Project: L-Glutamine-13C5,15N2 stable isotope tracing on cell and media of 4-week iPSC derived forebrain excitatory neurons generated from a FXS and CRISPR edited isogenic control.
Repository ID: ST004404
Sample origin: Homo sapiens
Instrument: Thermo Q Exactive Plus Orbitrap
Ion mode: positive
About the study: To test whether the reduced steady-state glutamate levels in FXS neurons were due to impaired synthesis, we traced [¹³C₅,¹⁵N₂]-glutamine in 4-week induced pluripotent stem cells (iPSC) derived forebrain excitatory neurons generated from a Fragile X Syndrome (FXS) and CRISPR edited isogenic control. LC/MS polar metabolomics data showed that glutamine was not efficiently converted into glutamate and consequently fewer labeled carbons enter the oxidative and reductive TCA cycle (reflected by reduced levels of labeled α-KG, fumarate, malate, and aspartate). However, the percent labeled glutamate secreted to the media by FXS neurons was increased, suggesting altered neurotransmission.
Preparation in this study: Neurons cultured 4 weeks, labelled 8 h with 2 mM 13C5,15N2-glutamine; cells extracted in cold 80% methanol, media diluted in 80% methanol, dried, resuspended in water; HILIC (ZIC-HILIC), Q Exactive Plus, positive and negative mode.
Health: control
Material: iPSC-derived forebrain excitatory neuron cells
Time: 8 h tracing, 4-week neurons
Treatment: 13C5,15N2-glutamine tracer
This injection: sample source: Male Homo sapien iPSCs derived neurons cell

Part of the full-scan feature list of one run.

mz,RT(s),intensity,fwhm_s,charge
241.180,854,6.1e4,58,-
111.044,854,5.6e4,106,-
213.094,854,4.5e4,29,-
331.147,854,4.0e4,12,-
221.023,855,5.3e4,80,-
140.959,855,4.0e4,16,-
218.896,857,4.8e4,13,-
232.118,857,4.3e4,12,-
187.945,858,5.3e4,51,-
167.090,859,5.5e4,41,-
84.064,859,5.2e4,25,-
123.007,859,5.1e4,23,-
155.093,859,4.7e4,19,-
185.129,859,4.5e4,26,-
183.102,859,4.3e4,12,-
139.018,861,7.5e5,86,-
367.182,861,2.7e5,74,-
529.235,861,1.0e5,28,-
200.237,861,6.4e4,55,-
311.269,861,4.5e4,10,-
150.078,861,4.2e4,25,-
272.186,862,5.9e4,58,-
230.175,862,4.8e4,33,-
170.081,862,4.1e4,32,-
383.217,864,5.5e4,101,-
184.097,864,4.6e4,13,-
126.076,864,4.1e4,17,-
99.067,865,6.0e4,57,-
200.201,865,5.3e4,35,-
198.149,865,5.1e4,19,-
193.123,865,3.9e4,13,-
124.004,865,3.9e4,9,-
240.143,867,3.8e4,12,-
203.007,868,8.2e4,116,-
122.097,868,6.8e4,96,-
218.955,868,4.9e4,17,-
107.086,868,4.3e4,10,-
160.133,868,3.8e4,15,-
187.144,870,6.8e4,65,-
226.180,870,4.3e4,23,-
185.184,871,5.8e4,28,-
145.170,871,5.4e4,68,-
260.072,871,4.8e4,7,-
178.036,873,6.1e4,148,-
314.269,873,5.5e4,35,-
206.190,873,5.3e4,67,-
214.217,873,4.9e4,16,-
274.057,873,4.5e4,12,-
149.096,873,4.2e4,16,-
263.146,873,4.2e4,12,-
122.007,874,2.6e5,185,-
141.051,874,1.3e5,191,-
94.046,874,5.9e4,75,-
197.092,874,4.4e4,16,-
83.050,875,6.0e4,58,-
135.081,875,4.6e4,16,-
184.920,875,4.3e4,26,-
197.009,877,1.1e5,142,-
162.929,878,9.1e4,172,-
195.974,878,8.7e4,148,-
223.955,878,6.8e4,143,-
600.283,878,5.5e4,28,-
178.098,878,4.9e4,65,-
140.021,878,4.2e4,28,-
197.154,878,3.8e4,16,-
96.064,880,4.6e4,15,-
116.082,880,4.2e4,12,-
244.191,880,3.4e4,9,-
137.096,880,3.3e4,7,-
389.345,881,5.0e4,33,-
229.235,881,3.6e4,13,-
75.100,883,6.8e5,29,-
188.942,883,6.1e4,87,-
582.273,883,6.0e4,67,-
192.138,883,4.9e4,23,-
275.091,883,4.1e4,15,-
297.242,883,4.0e4,9,-
78.956,884,6.5e4,172,-
127.123,884,6.1e4,111,-
274.994,884,5.2e4,7,-
84.064,884,4.7e4,12,-
113.104,884,3.5e4,13,-
388.181,886,4.7e4,39,-
122.970,886,4.6e4,35,-
198.001,886,4.6e4,26,-
164.921,886,4.2e4,9,-
163.087,886,4.2e4,7,-
121.076,886,4.1e4,16,-
365.105,887,1.5e5,142,-
280.984,887,7.4e4,132,-
211.097,887,5.3e4,12,-
172.146,887,4.1e4,14,-
89.108,888,6.9e5,85,-
126.078,888,5.7e4,84,-
220.170,888,5.0e4,16,-
195.113,888,4.9e4,19,-
195.088,890,5.9e4,91,-
258.243,890,4.0e4,13,-
140.038,891,9.0e4,182,-
212.085,891,6.5e4,59,-
